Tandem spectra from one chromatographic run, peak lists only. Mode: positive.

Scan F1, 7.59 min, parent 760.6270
{"ms2": {"184.074": 22, "313.274": 53, "339.290": 19, "563.539": 100, "578.588": 4, "579.588": 9, "580.591": 27, "581.549": 75, "591.561": 5, "596.596": 6, "597.600": 16, "598.602": 45, "619.564": 19}}

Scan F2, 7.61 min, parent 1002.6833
{"ms2": {"116.969": 1, "195.035": 28, "262.258": 5, "393.222": 1, "393.242": 1, "610.593": 5, "628.605": 22, "774.624": 14, "790.646": 43, "808.661": 33, "808.709": 3, "1002.694": 100}}

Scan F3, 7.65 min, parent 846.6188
{"ms2": {"184.073": 3, "661.608": 100, "788.663": 13, "846.616": 53}}

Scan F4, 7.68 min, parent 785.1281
{"ms2": {"266.276": 2, "282.275": 4, "284.294": 4, "340.352": 5, "389.297": 7, "391.311": 2, "392.292": 5, "586.587": 3, "604.598": 73, "605.603": 2, "620.617": 3, "622.566": 2, "622.609": 100, "766.644": 7}}

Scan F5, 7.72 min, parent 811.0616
{"ms2": {"284.294": 5, "612.607": 3, "630.616": 73, "648.626": 100, "792.664": 4}}

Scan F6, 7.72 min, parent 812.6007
{"ms2": {"184.073": 12, "262.252": 15, "280.261": 3, "602.577": 4, "614.588": 35, "616.603": 5, "630.615": 8, "631.620": 18, "632.607": 81, "648.625": 6, "649.630": 18, "650.632": 58, "752.533": 3, "794.648": 100}}

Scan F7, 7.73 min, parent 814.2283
{"ms2": {"86.098": 3, "125.000": 6, "184.074": 100, "795.671": 7, "811.067": 3}}

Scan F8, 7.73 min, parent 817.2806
{"ms2": {"125.000": 3, "184.074": 100, "185.076": 9, "186.078": 5, "782.646": 4, "800.656": 3}}

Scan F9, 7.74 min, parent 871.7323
{"ms2": {"184.073": 17, "813.682": 100, "871.730": 10}}

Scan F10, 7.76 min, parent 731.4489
{"ms2": {"265.252": 3, "294.316": 6, "295.319": 4, "307.300": 6, "308.301": 6, "339.290": 100, "340.294": 77, "392.293": 50, "393.296": 39, "462.297": 6, "463.300": 6, "589.555": 10, "590.558": 41, "713.563": 6}}

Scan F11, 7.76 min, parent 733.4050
{"ms2": {"295.319": 6, "308.301": 8, "339.290": 57, "340.293": 100, "341.295": 72, "342.298": 18, "392.292": 29, "393.295": 46, "394.299": 36, "395.299": 10, "464.304": 6, "590.554": 11, "591.563": 41, "592.568": 45}}

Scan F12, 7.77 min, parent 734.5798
{"ms2": {"339.289": 4, "340.293": 15, "341.296": 15, "342.299": 11, "343.302": 4, "392.293": 2, "393.299": 6, "394.301": 8, "395.302": 5, "396.300": 2, "591.564": 6, "592.573": 6, "593.573": 21, "734.584": 100}}

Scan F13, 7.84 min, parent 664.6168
{"ms2": {"252.274": 9, "264.268": 34, "282.276": 5, "338.282": 3, "552.335": 2, "616.606": 18, "628.602": 30, "629.541": 8, "646.607": 100, "647.527": 6, "664.620": 19}}

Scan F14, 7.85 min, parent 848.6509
{"ms2": {"184.074": 9, "185.076": 1, "661.612": 2, "662.610": 3, "663.616": 17, "789.686": 4, "790.680": 49, "848.652": 100}}

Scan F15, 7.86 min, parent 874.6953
{"ms2": {"184.074": 14, "689.634": 2, "815.694": 4, "816.650": 100, "874.697": 18}}

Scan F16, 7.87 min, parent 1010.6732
{"ms2": {"184.074": 12, "815.697": 10, "816.689": 100}}

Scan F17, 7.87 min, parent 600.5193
{"ms2": {"211.207": 15, "327.256": 49, "354.157": 5, "355.279": 100, "383.318": 12, "495.442": 38, "523.468": 55, "529.505": 5, "600.519": 81}}

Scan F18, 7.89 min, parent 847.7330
{"ms2": {"184.074": 11, "661.608": 12, "662.613": 100, "789.678": 49, "812.667": 3, "812.691": 2, "830.683": 4, "847.738": 5}}

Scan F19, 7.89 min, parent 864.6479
{"ms2": {"146.984": 1, "184.070": 1, "659.595": 2, "662.594": 2, "679.424": 1, "681.577": 10, "779.352": 1, "803.073": 1, "805.566": 11, "805.608": 1, "806.615": 1, "843.660": 2, "847.688": 1, "864.640": 100}}

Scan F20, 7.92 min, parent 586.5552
{"ms2": {"239.237": 3, "313.273": 100, "551.500": 88, "569.511": 5}}

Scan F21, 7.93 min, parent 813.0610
{"ms2": {"264.269": 18, "265.272": 17, "266.276": 7, "283.283": 2, "602.612": 3, "612.605": 3, "613.607": 6, "614.612": 18, "616.627": 3, "630.615": 8, "631.619": 18, "632.622": 52, "650.633": 7, "794.672": 100}}

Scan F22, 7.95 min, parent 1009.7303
{"ms2": {"184.073": 11, "815.694": 100, "1009.721": 29}}

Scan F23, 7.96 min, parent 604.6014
{"ms2": {"252.262": 2, "264.270": 49, "264.292": 1, "282.279": 14, "340.365": 3, "586.594": 9, "604.597": 100}}

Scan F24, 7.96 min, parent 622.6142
{"ms2": {"252.269": 6, "264.268": 56, "282.280": 9, "574.575": 3, "586.586": 7, "604.598": 100, "622.613": 46}}

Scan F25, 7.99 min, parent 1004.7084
{"ms2": {"116.968": 1, "195.036": 23, "264.269": 2, "612.606": 4, "630.618": 14, "648.610": 3, "648.637": 1, "792.672": 37, "810.582": 1, "810.675": 13, "810.707": 4, "1004.706": 100}}

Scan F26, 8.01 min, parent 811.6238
{"ms2": {"262.253": 10, "263.257": 6, "264.269": 10, "265.272": 6, "601.608": 2, "612.605": 3, "613.609": 16, "615.624": 3, "630.615": 10, "631.620": 49, "649.630": 7, "792.665": 5, "793.669": 100}}

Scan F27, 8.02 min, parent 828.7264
{"ms2": {"184.074": 13, "262.253": 5, "263.257": 3, "264.268": 3, "613.608": 8, "630.613": 13, "631.619": 28, "648.626": 73, "649.630": 4, "666.637": 100, "687.617": 16, "793.671": 70, "810.668": 13, "811.681": 43}}

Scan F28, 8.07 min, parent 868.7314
{"ms2": {"59.063": 3, "184.073": 9, "262.252": 3, "612.603": 3, "630.615": 11, "648.625": 2, "792.667": 24, "810.674": 7, "865.930": 1, "868.718": 100}}

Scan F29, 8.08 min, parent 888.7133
{"ms2": {"184.074": 12, "830.659": 100, "888.707": 24}}

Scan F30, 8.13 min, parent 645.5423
{"ms2": {"133.101": 1, "171.117": 1, "185.134": 1, "189.163": 2, "203.178": 3, "245.227": 1, "259.242": 2, "269.225": 8, "287.236": 18, "341.303": 28, "361.272": 5, "627.533": 5, "643.479": 2, "645.541": 100}}

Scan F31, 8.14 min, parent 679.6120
{"ms2": {"59.063": 10, "263.235": 6, "264.240": 5, "379.284": 31, "380.286": 36, "381.298": 63, "382.302": 74, "407.315": 28, "408.317": 70, "546.459": 7, "573.484": 13, "574.488": 100, "602.519": 39, "662.538": 22}}

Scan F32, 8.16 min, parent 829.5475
{"ms2": {"184.074": 16, "195.037": 3, "282.280": 3, "631.621": 6, "632.632": 18, "648.624": 20, "649.628": 62, "650.643": 36, "666.636": 24, "667.637": 100, "811.686": 7, "812.695": 31, "820.653": 12, "829.552": 3}}

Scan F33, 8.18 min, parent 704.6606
{"ms2": {"59.063": 35, "184.072": 12, "185.072": 2, "313.276": 5, "340.290": 1, "628.602": 6, "628.623": 1, "646.623": 1, "704.661": 100}}

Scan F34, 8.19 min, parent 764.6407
{"ms2": {"322.342": 8, "339.291": 19, "395.351": 5, "420.310": 4, "420.331": 9, "467.373": 22, "491.373": 38, "493.392": 4, "575.500": 25, "577.507": 6, "579.539": 8, "721.554": 4, "747.604": 12, "764.632": 100}}

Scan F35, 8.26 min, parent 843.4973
{"ms2": {"184.074": 100, "185.074": 16, "310.314": 3, "626.623": 5, "662.641": 34, "663.635": 13, "663.648": 9, "663.670": 5, "680.641": 23, "680.671": 26, "681.653": 45, "807.687": 8, "819.694": 15, "826.698": 25}}

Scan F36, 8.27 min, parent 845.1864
{"ms2": {"86.098": 3, "125.001": 6, "184.074": 100, "580.431": 2, "841.958": 6}}

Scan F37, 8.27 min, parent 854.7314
{"ms2": {"184.074": 5, "264.269": 9, "292.299": 3, "644.634": 6, "656.630": 35, "658.650": 4, "674.640": 40, "692.648": 4, "836.695": 100, "844.672": 9, "845.676": 17, "846.681": 13, "847.682": 5}}

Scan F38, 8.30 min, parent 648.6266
{"ms2": {"247.242": 1, "252.266": 6, "264.269": 26, "282.276": 3, "289.249": 1, "341.298": 2, "342.307": 1, "363.290": 1, "364.294": 1, "384.378": 2, "618.615": 8, "630.549": 2, "630.612": 26, "648.627": 100}}

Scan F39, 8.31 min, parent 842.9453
{"ms2": {"184.073": 45, "185.076": 5, "264.269": 3, "630.612": 4, "644.633": 5, "645.631": 5, "662.643": 72, "680.652": 100, "807.688": 14, "818.708": 3, "824.696": 7, "825.697": 12, "839.696": 5, "840.692": 3}}

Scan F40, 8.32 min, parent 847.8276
{"ms2": {"184.073": 100, "185.076": 36, "186.078": 27, "631.622": 6, "632.623": 17, "649.628": 6, "650.633": 25, "662.612": 37, "812.683": 100, "830.694": 61, "844.956": 5}}

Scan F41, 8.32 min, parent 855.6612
{"ms2": {"184.073": 9, "290.281": 6, "291.287": 5, "656.631": 6, "657.635": 30, "658.646": 8, "659.654": 5, "675.643": 34, "683.594": 5, "807.580": 7, "820.697": 16, "837.696": 100, "838.713": 10, "844.674": 56}}

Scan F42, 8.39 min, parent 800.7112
{"ms2": {"252.269": 5, "264.269": 21, "282.284": 4, "467.370": 12, "590.588": 6, "602.583": 30, "604.601": 5, "614.610": 4, "620.620": 76, "638.641": 64, "659.605": 7, "782.646": 100, "782.704": 4, "794.696": 6}}

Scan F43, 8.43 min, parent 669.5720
{"ms2": {"59.064": 73, "266.284": 9, "285.298": 6, "355.286": 9, "381.301": 17, "381.327": 4, "383.319": 9, "385.386": 7, "549.487": 14, "549.502": 12, "650.641": 13, "651.641": 100, "651.697": 8, "667.379": 8}}

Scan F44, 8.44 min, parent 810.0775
{"ms2": {"494.431": 14, "517.425": 10, "519.440": 50, "520.445": 100, "521.462": 13, "546.459": 18, "547.464": 22, "548.475": 55, "550.495": 10, "576.499": 13, "661.606": 43, "774.666": 63, "791.687": 17, "792.680": 21}}

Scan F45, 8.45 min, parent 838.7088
{"ms2": {"264.269": 15, "290.285": 5, "292.301": 2, "640.638": 13, "658.646": 44, "676.656": 4, "820.698": 100, "838.704": 57}}

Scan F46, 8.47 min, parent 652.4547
{"ms2": {"264.266": 44, "265.266": 33, "266.273": 19, "285.273": 10, "339.286": 95, "341.308": 95, "341.329": 11, "351.295": 24, "605.547": 46, "617.538": 32, "617.555": 78, "633.632": 42, "634.622": 100, "634.660": 7}}

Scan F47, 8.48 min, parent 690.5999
{"ms2": {"203.180": 3, "217.194": 3, "231.210": 2, "297.257": 8, "315.267": 21, "341.303": 75, "389.303": 55, "575.503": 2, "655.559": 42, "673.572": 87, "690.598": 100}}

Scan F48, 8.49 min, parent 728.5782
{"ms2": {"264.261": 5, "265.260": 5, "339.287": 100, "383.310": 15, "390.273": 47, "455.310": 11, "548.542": 7, "575.503": 5, "587.527": 29, "587.545": 8, "613.556": 8, "623.492": 10, "646.541": 37, "710.588": 15}}

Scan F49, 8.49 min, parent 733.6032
{"ms2": {"59.063": 11, "184.074": 16, "185.071": 5, "280.262": 8, "337.278": 4, "339.286": 12, "340.282": 5, "409.320": 3, "592.525": 3, "716.492": 6, "716.520": 5, "716.540": 3, "716.562": 3, "733.602": 100}}

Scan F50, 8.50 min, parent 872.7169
{"ms2": {"184.073": 100, "185.077": 21, "186.077": 8, "634.645": 5, "652.658": 12, "687.623": 98, "870.687": 5}}

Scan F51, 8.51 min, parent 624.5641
{"ms2": {"264.267": 21, "265.271": 36, "266.275": 22, "339.286": 41, "340.290": 64, "341.297": 48, "342.303": 14, "576.607": 9, "588.596": 15, "589.557": 13, "606.551": 32, "606.604": 100, "607.557": 10, "624.559": 42}}

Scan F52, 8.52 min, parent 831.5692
{"ms2": {"184.073": 9, "195.036": 13, "284.299": 3, "616.637": 2, "634.646": 48, "651.646": 10, "652.656": 100, "669.655": 9, "690.632": 6, "796.642": 3, "796.704": 3, "814.707": 80, "831.566": 3}}

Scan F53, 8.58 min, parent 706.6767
{"ms2": {"263.237": 5, "407.315": 10, "409.331": 69, "435.347": 87, "573.486": 100, "601.517": 10, "689.566": 12}}

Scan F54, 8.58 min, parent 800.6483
{"ms2": {"195.036": 3, "252.269": 3, "264.268": 16, "356.351": 3, "590.588": 9, "602.586": 37, "604.608": 5, "620.593": 38, "638.617": 4, "638.641": 3, "659.598": 3, "685.597": 3, "782.648": 100, "800.659": 58}}

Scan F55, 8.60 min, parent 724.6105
{"ms2": {"59.064": 13, "60.068": 3, "339.288": 1, "407.314": 2, "549.485": 6, "576.509": 2, "664.448": 1, "681.504": 4, "706.679": 2, "707.602": 1, "724.616": 100}}

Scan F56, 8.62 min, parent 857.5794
{"ms2": {"184.074": 10, "195.036": 100, "292.298": 8, "576.498": 9, "659.646": 20, "660.654": 9, "676.654": 9, "677.656": 40, "678.676": 11, "695.668": 22, "822.668": 10, "839.709": 66, "840.715": 12, "857.584": 43}}

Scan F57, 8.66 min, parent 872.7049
{"ms2": {"86.101": 1, "125.003": 2, "184.076": 23, "184.853": 1, "184.868": 1, "184.965": 1, "185.071": 1, "185.172": 1, "504.345": 1, "590.453": 1, "608.465": 2, "689.641": 1, "869.903": 7, "872.703": 100}}

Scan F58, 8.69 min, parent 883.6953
{"ms2": {"184.074": 13, "711.620": 7, "835.612": 13, "872.704": 100, "873.713": 6, "874.710": 7, "875.712": 5, "876.715": 2, "883.695": 11}}

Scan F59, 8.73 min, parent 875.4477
{"ms2": {"125.000": 4, "184.074": 100, "185.077": 26, "186.078": 10, "689.639": 4, "690.643": 5, "871.894": 2}}

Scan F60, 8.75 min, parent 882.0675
{"ms2": {"184.074": 19, "590.483": 3, "740.663": 3, "846.716": 3, "872.705": 100, "873.708": 100, "874.713": 5}}

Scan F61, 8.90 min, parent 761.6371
{"ms2": {"59.064": 9, "97.077": 2, "184.074": 44, "185.076": 8, "308.296": 1, "339.296": 1, "367.722": 2, "546.540": 3, "572.465": 2, "575.521": 2, "726.590": 4, "744.542": 11, "759.140": 1, "761.634": 100}}

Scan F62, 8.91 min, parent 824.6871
{"ms2": {"521.449": 16, "523.470": 39, "533.453": 32, "535.470": 100, "547.469": 22, "549.488": 31, "551.427": 26, "551.493": 13, "561.486": 28, "577.518": 31, "579.464": 23, "764.542": 38, "789.697": 19, "807.704": 18}}

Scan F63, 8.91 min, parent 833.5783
{"ms2": {"184.074": 9, "195.035": 55, "522.460": 13, "535.433": 10, "559.424": 17, "560.436": 18, "562.451": 11, "576.505": 26, "654.630": 11, "690.647": 12, "691.646": 27, "692.653": 100, "798.667": 21, "816.676": 30}}

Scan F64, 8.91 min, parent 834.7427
{"ms2": {"519.444": 2, "521.454": 7, "535.435": 6, "537.446": 6, "547.470": 39, "549.485": 3, "561.450": 8, "563.465": 100, "575.501": 23, "577.513": 5, "589.479": 15, "591.500": 4, "799.677": 7, "817.681": 13}}

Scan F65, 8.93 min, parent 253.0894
{"ms2": {"59.063": 41, "88.939": 4, "114.953": 3, "116.968": 78, "134.979": 6, "152.989": 3, "195.036": 100, "253.088": 14}}

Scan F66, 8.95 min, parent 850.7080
{"ms2": {"521.452": 12, "535.469": 15, "547.470": 41, "549.484": 93, "559.467": 36, "561.482": 79, "575.496": 24, "577.443": 69, "579.454": 59, "587.497": 16, "605.472": 15, "790.550": 12, "815.702": 100, "833.705": 29}}

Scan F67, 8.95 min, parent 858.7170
{"ms2": {"184.072": 10, "547.467": 13, "559.433": 3, "561.449": 8, "573.483": 4, "575.498": 2, "577.517": 2, "585.445": 5, "587.460": 13, "601.515": 2, "613.477": 7, "823.671": 8, "841.682": 19, "858.715": 100}}

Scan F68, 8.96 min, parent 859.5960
{"ms2": {"184.073": 17, "195.036": 100, "547.469": 12, "548.472": 19, "561.449": 8, "562.452": 11, "574.485": 8, "586.449": 8, "587.464": 11, "588.466": 19, "614.482": 11, "824.673": 12, "842.690": 34, "859.593": 45}}

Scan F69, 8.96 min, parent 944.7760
{"ms2": {"184.073": 7, "195.035": 3, "253.088": 13, "254.090": 3, "886.719": 100, "944.770": 31}}

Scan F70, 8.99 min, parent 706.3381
{"ms2": {"184.074": 54, "407.318": 100, "420.264": 44, "633.567": 36, "689.592": 74}}

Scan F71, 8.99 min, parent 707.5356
{"ms2": {"59.063": 5, "184.077": 28, "407.316": 9, "408.311": 11, "409.333": 93, "410.377": 7, "411.347": 46, "435.344": 91, "575.497": 100, "587.525": 7, "602.522": 26, "603.526": 53, "603.546": 11, "690.589": 5}}

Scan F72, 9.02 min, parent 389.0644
{"ms2": {"116.968": 34, "134.979": 5, "152.987": 2, "195.036": 100, "371.054": 17, "389.067": 5}}

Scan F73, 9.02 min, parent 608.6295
{"ms2": {"240.268": 3, "268.299": 22, "286.309": 3, "340.359": 9, "368.388": 1, "573.484": 1, "590.620": 32, "591.341": 1, "591.517": 1, "591.555": 1, "591.609": 1, "608.630": 100}}

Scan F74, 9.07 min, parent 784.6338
{"ms2": {"264.268": 4, "465.395": 7, "487.379": 5, "489.388": 3, "513.389": 5, "519.439": 12, "551.502": 4, "573.487": 6, "601.516": 4, "604.603": 7, "702.568": 7, "766.652": 19, "767.623": 6, "784.638": 100}}

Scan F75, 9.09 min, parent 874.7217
{"ms2": {"184.073": 10, "195.037": 4, "573.487": 2, "575.501": 1, "577.484": 2, "601.510": 2, "603.493": 3, "689.640": 54, "839.710": 4, "857.696": 3, "874.719": 100}}

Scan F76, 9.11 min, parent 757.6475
{"ms2": {"59.067": 15, "256.260": 9, "264.268": 12, "314.276": 6, "397.330": 75, "423.351": 86, "437.361": 15, "483.392": 29, "552.499": 13, "552.514": 6, "577.511": 100, "577.562": 21, "739.616": 19, "739.650": 5}}

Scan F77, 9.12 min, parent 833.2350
{"ms2": {"221.083": 3, "281.050": 5, "355.070": 14, "356.070": 11, "429.087": 3, "523.472": 4, "547.466": 3, "549.492": 3, "575.505": 4, "577.509": 3, "601.509": 8, "691.647": 9, "815.684": 11, "833.235": 100}}

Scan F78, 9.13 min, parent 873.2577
{"ms2": {"184.073": 100, "561.486": 11, "573.448": 5, "573.487": 5, "575.459": 4, "575.497": 10, "599.499": 5, "601.482": 5, "601.510": 8, "613.479": 7, "687.626": 39, "837.695": 6, "855.727": 40, "873.261": 26}}

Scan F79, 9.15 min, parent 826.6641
{"ms2": {"523.473": 5, "527.370": 3, "529.386": 11, "535.467": 12, "537.485": 11, "549.484": 6, "551.501": 10, "553.440": 16, "581.484": 4, "599.500": 25, "646.640": 3, "808.687": 8, "809.629": 19, "826.665": 100}}

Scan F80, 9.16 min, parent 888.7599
{"ms2": {"571.469": 13, "573.484": 15, "575.501": 81, "577.511": 7, "589.479": 20, "591.494": 34, "597.485": 11, "601.516": 18, "603.531": 8, "615.495": 50, "617.510": 21, "853.722": 96, "871.728": 16, "888.756": 100}}

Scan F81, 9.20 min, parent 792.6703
{"ms2": {"535.468": 7, "561.488": 12, "563.494": 11, "575.498": 100, "577.514": 23, "589.524": 11, "603.527": 5, "605.540": 6, "606.547": 38, "607.553": 91, "651.527": 6, "734.576": 12, "774.721": 21, "775.654": 6}}

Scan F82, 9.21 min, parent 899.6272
{"ms2": {"195.036": 100, "588.500": 13, "599.509": 17, "601.485": 12, "601.518": 20, "602.499": 24, "626.452": 16, "714.651": 22, "864.697": 38, "881.758": 20, "882.690": 48, "882.725": 18, "882.754": 28, "899.627": 72}}

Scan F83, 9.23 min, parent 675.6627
{"ms2": {"360.351": 96, "640.625": 100, "658.631": 4, "675.657": 26}}

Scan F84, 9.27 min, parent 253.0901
{"ms2": {"59.064": 42, "88.939": 3, "114.953": 3, "116.969": 70, "134.979": 6, "152.989": 3, "195.036": 100, "253.089": 13}}

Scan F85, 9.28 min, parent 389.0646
{"ms2": {"116.969": 31, "134.979": 4, "152.989": 2, "195.036": 100, "371.053": 17, "389.062": 5}}

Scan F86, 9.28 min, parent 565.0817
{"ms2": {"116.969": 3, "195.036": 24, "268.949": 3, "310.997": 5, "329.005": 13, "353.044": 2, "371.054": 100, "565.080": 7}}

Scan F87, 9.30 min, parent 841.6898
{"ms2": {"523.464": 1, "524.471": 2, "549.483": 18, "550.487": 35, "551.496": 14, "552.502": 26, "553.502": 2, "554.508": 1, "567.482": 1, "568.495": 2, "578.518": 2, "806.724": 6, "824.735": 8, "841.682": 100}}

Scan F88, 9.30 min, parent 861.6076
{"ms2": {"195.037": 20, "549.486": 21, "550.487": 21, "562.456": 11, "575.497": 15, "576.503": 25, "578.519": 21, "587.459": 27, "588.467": 61, "590.479": 13, "676.627": 23, "843.719": 19, "844.703": 100, "861.616": 9}}

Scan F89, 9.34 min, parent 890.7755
{"ms2": {"573.486": 44, "575.501": 38, "576.505": 9, "577.515": 35, "591.494": 31, "593.506": 14, "599.501": 29, "601.517": 52, "603.530": 23, "617.509": 20, "837.727": 13, "855.737": 100, "873.744": 18, "890.769": 59}}

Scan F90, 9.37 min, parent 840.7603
{"ms2": {"523.470": 5, "549.485": 98, "550.488": 2, "551.500": 100, "567.493": 6, "577.517": 3, "579.523": 3, "805.722": 15, "823.732": 18, "840.756": 26}}

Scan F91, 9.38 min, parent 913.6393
{"ms2": {"195.036": 54, "596.470": 9, "598.488": 11, "599.498": 21, "600.502": 37, "601.516": 44, "602.518": 73, "613.480": 42, "614.481": 74, "615.495": 46, "616.499": 77, "618.513": 8, "878.723": 71, "896.732": 100}}

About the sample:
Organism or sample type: Mus musculus
Sample: material: Sciatic Nerve; genotype: db/m control; method: positive ion mode; health: control
Dataset: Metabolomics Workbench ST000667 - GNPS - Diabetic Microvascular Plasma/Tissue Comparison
